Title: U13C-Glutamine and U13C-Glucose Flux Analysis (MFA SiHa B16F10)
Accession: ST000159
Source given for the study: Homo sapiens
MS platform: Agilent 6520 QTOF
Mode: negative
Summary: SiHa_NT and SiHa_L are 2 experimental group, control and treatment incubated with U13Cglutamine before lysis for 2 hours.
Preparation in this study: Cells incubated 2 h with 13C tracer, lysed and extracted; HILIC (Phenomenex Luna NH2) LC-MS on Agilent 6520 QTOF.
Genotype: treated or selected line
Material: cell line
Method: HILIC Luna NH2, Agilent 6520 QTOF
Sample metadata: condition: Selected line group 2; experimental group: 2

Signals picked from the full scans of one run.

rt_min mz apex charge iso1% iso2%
13.40 400.031 1.2e3 - - -
13.42 339.068 3.3e3 - - -
13.42 488.935 2.3e3 - - -
13.42 316.994 2.2e3 - - -
13.42 572.978 2.1e3 - - -
13.42 504.998 2.0e3 - - -
13.42 570.971 1.5e3 - - -
13.42 612.971 1.4e3 - - -
13.42 255.042 1.2e3 - - -
13.43 527.919 1.8e3 - - -
13.43 528.925 1.2e3 - - -
13.43 404.051 1.1e3 - - -
13.45 487.927 3.1e3 - - -
13.45 314.989 1.6e3 - - -
13.45 279.012 1.3e3 - - -
13.47 421.955 3.4e3 - - -
13.47 395.982 1.4e3 - - -
13.47 213.083 1.2e3 - - -
13.48 525.913 2.8e3 1 33 -
13.50 591.886 2.3e3 1 39 76
13.50 134.972 2.2e3 - - -
13.50 631.876 1.2e3 - - -
13.52 909.776 1.4e3 - - -
13.52 257.044 1.2e3 - - -
13.53 705.990 1.8e3 - - -
13.53 594.898 1.1e3 - - -
13.57 263.010 2.9e3 - - -
13.58 244.906 1.3e3 - - -
13.60 260.021 1.5e3 - - -
13.62 280.966 1.3e3 - - -
13.63 367.882 1.9e3 - - -
13.63 350.871 1.7e3 - - -
13.63 171.073 1.2e3 - - -
13.65 416.895 2.0e3 - - -
13.67 286.896 1.7e3 - - -
13.68 546.824 3.6e3 - - -
13.70 456.836 2.8e3 - - -
13.70 328.892 1.9e3 - - -
13.72 258.985 1.7e3 - - -
13.72 512.831 1.7e3 - - -
